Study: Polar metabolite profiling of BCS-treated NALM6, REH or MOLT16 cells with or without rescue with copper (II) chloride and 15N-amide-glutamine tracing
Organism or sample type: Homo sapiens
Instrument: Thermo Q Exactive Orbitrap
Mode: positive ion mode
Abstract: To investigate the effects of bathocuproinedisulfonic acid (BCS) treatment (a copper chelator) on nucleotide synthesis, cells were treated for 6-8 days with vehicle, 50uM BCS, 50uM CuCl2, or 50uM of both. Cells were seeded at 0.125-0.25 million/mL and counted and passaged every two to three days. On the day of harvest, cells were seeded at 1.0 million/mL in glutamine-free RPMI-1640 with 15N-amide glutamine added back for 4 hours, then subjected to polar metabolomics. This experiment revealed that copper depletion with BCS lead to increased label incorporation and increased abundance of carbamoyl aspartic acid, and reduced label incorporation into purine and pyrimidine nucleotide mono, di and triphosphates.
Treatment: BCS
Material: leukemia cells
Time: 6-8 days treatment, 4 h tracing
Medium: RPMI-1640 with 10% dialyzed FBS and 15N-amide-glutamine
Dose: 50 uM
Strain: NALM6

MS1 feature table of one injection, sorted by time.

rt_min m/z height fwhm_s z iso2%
11.05 282.081 2.3e5 22 - -
11.05 274.055 2.2e5 22 - -
11.05 310.075 2.0e5 65 - -
11.05 335.058 1.6e5 16 - -
11.05 331.076 1.2e5 74 - -
11.05 468.999 1.1e5 15 - -
11.05 424.107 1.0e5 50 - -
11.05 340.067 9.2e4 13 - -
11.05 446.020 9.2e4 40 - -
11.05 196.061 9.1e4 15 - -
11.05 289.054 8.2e4 27 - -
11.05 380.080 8.1e4 35 - -
11.05 448.120 7.7e4 9 - -
11.05 422.091 7.3e4 36 - -
11.05 249.060 5.6e4 9 - -
11.07 366.101 5.5e5 16 - -
11.07 320.059 4.9e5 43 1 -
11.07 405.007 3.7e5 18 - -
11.07 447.017 3.3e5 43 - -
11.07 338.070 2.7e5 37 - -
11.07 585.085 1.9e5 15 - -
11.07 426.067 1.9e5 13 - -
11.07 292.065 1.8e5 32 - -
11.07 746.096 1.7e5 13 - -
11.07 313.065 1.4e5 22 - -
11.07 343.038 9.0e4 24 - -
11.07 364.097 8.6e4 40 - -
11.07 219.050 8.3e4 10 - -
11.07 241.066 8.3e4 16 - -
11.07 297.020 7.1e4 12 - -
11.07 118.050 6.6e4 10 - -
11.07 330.081 5.7e4 12 - -
11.10 303.046 5.3e5 18 - -
11.10 252.071 2.5e5 18 - -
11.10 370.096 1.7e5 30 - -
11.10 426.089 1.1e5 15 - -
11.10 279.070 1.0e5 22 - -
11.12 627.945 4.7e5 16 1 31
11.12 275.039 3.8e5 16 - -
11.12 180.050 3.6e5 13 - -
11.12 303.081 2.6e5 16 - -
11.12 441.065 2.2e5 16 - -
11.12 200.040 1.5e5 22 - -
11.12 286.054 1.4e5 16 - -
11.12 408.078 1.1e5 12 - -
11.12 309.226 9.8e4 498 - -
11.12 439.019 9.6e4 15 - -
11.12 476.033 9.5e4 15 - -
11.12 233.015 8.1e4 21 - -
11.12 458.022 7.6e4 15 - -
11.12 410.072 7.5e4 21 - -
11.12 458.092 6.0e4 9 - -
11.12 364.086 5.9e4 18 - -
11.15 589.008 5.8e5 16 1 26
11.15 759.968 3.5e5 16 1 43
11.15 277.065 2.9e5 19 - -
11.15 584.087 2.3e5 15 - -
11.15 222.061 1.7e5 28 - -
11.15 305.048 1.6e5 21 - -
11.15 422.034 1.4e5 19 - -
11.15 81.999 1.2e5 13 - -
11.15 567.967 1.1e5 19 - -
11.15 254.086 9.1e4 19 - -
11.15 454.997 8.7e4 9 - -
11.15 328.086 7.8e4 16 - -
11.15 545.960 6.9e4 16 - -
11.15 398.091 5.7e4 7 - -
11.17 344.107 5.0e5 16 1 -
11.17 406.004 2.5e5 18 - -
11.17 261.060 1.7e5 22 - -
11.17 547.000 1.7e5 18 - -
11.17 268.065 1.5e5 13 - -
11.17 191.019 1.5e5 13 - -
11.17 753.964 1.3e5 15 - -
11.17 533.964 1.3e5 15 - -
11.17 476.102 1.2e5 15 - -
11.17 309.060 8.6e4 21 - -
11.17 560.922 8.0e4 12 - -
11.17 312.113 6.3e4 33 - -
11.17 333.092 6.3e4 18 - -
11.17 136.039 5.6e4 22 - -
11.17 434.091 5.5e4 15 - -
11.20 308.062 2.2e5 29 - -
11.20 348.090 1.3e5 24 - -
11.20 229.034 8.0e4 13 - -
11.20 97.991 7.6e4 63 - -
11.22 348.068 4.6e5 19 - -
11.22 364.064 4.3e5 15 - -
11.22 551.953 1.9e5 21 - -
11.22 428.104 1.6e5 12 - -
11.22 152.057 1.1e5 13 - -
11.22 423.031 1.0e5 13 - -
11.22 416.081 7.6e4 24 - -
11.22 361.086 6.1e4 12 - -
11.22 164.128 5.8e4 16 - -
11.24 280.065 2.0e5 28 - -
11.24 438.123 9.7e4 26 - -
11.24 176.038 9.5e4 12 - -
11.24 137.059 7.3e4 7 - -
11.24 155.034 6.3e4 13 - -
11.24 384.294 6.3e4 134 - -
11.24 327.030 5.5e4 9 - -
11.24 132.102 5.5e4 34 - -
11.27 251.087 2.8e5 21 - -
11.27 370.077 1.3e5 24 - -
11.27 287.038 1.3e5 24 - -
11.27 195.977 1.2e5 15 - -
11.27 178.951 8.9e4 10 - -
11.27 469.128 8.5e4 15 - -
11.27 134.039 8.3e4 10 - -
11.29 707.008 4.8e5 13 1 31
11.29 234.041 1.4e5 52 - -
11.29 151.097 9.2e4 498 - -
11.29 333.056 9.1e4 10 - -
11.29 411.104 7.7e4 47 - -
11.29 381.081 7.5e4 16 - -
11.29 302.048 7.5e4 35 - -
11.32 147.092 1.1e5 251 - -
11.32 421.334 9.1e4 234 - -
11.32 399.067 8.8e4 13 - -
11.32 804.985 7.7e4 6 - -
11.32 118.065 6.1e4 112 - -
11.34 354.089 4.7e5 12 - -
11.34 355.086 4.6e5 12 - -
11.34 132.042 3.1e5 13 - -
11.34 382.077 2.5e5 22 - -
11.34 706.011 2.3e5 10 - -
11.34 215.006 2.1e5 15 - -
11.34 283.018 1.8e5 13 - -
11.34 353.092 1.3e5 13 - -
11.34 261.036 1.2e5 15 - -
11.34 319.112 1.2e5 16 - -
11.34 225.016 1.1e5 12 - -
11.34 461.358 8.8e4 150 - -
11.34 222.108 8.3e4 15 - -
11.34 219.057 7.9e4 86 - -
11.34 70.029 7.9e4 12 - -
11.34 375.074 7.6e4 9 - -
11.34 175.071 6.9e4 9 - -
11.34 155.082 6.5e4 34 - -
11.34 214.180 6.2e4 259 - -
11.34 207.005 6.0e4 9 - -
11.37 74.024 4.6e5 13 - -
11.37 216.003 4.4e5 15 - -
11.37 156.027 4.2e5 13 - -
11.37 223.105 1.8e5 15 - -
11.37 127.039 1.6e5 15 - -
11.37 243.073 1.5e5 22 - -
11.37 157.061 1.2e5 18 - -
11.37 243.026 9.4e4 15 - -
11.37 163.072 8.9e4 70 - -
11.37 336.053 8.4e4 10 - -
11.37 137.071 8.3e4 203 - -
11.37 414.949 6.5e4 25 - -
11.37 230.175 6.2e4 30 - -
11.37 317.060 6.1e4 13 - -
11.37 256.175 5.8e4 10 - -
11.39 376.071 2.7e5 12 - -
11.39 377.068 2.3e5 12 - -
11.39 430.030 1.4e5 18 - -
11.39 75.100 7.2e4 489 - -
11.39 392.968 7.1e4 22 - -
11.42 391.043 3.3e5 16 - -
11.42 458.115 1.2e5 13 - -
11.42 446.034 9.5e4 37 - -
11.42 242.175 7.3e4 497 - -
11.42 211.034 7.3e4 24 - -
11.42 289.054 7.2e4 22 - -
11.42 123.081 5.5e4 13 - -
11.44 269.037 1.3e5 15 - -
11.44 441.078 1.1e5 37 - -
11.44 395.997 1.1e5 13 - -
11.44 205.082 7.1e4 12 - -
11.47 360.112 2.9e5 13 - -
11.47 307.064 2.0e5 16 - -
11.47 471.075 2.0e5 13 - -
11.47 202.034 1.1e5 22 - -
11.47 144.138 6.7e4 440 - -
11.47 330.042 5.6e4 18 - -
11.49 365.067 4.4e5 13 - -
11.49 470.079 4.1e5 13 - -
11.49 494.056 2.1e5 15 - -
11.49 262.055 1.5e5 16 - -
11.49 305.096 1.0e5 15 - -
11.49 550.053 8.1e4 12 - -
11.49 327.077 6.4e4 7 - -
11.49 135.102 6.2e4 10 - -
11.49 388.086 6.1e4 31 - -
11.51 177.087 2.1e5 21 - -
11.51 329.044 1.8e5 51 - -
11.51 381.041 1.2e5 12 - -
11.51 470.113 1.1e5 24 - -
11.51 208.982 9.4e4 22 - -
11.51 251.067 8.9e4 51 - -
11.51 475.068 8.3e4 15 - -
11.51 375.052 6.8e4 30 - -
11.51 406.096 6.7e4 45 - -
11.51 178.159 6.2e4 161 - -
11.54 290.145 2.3e5 13 - -
11.54 187.000 1.4e5 15 - -
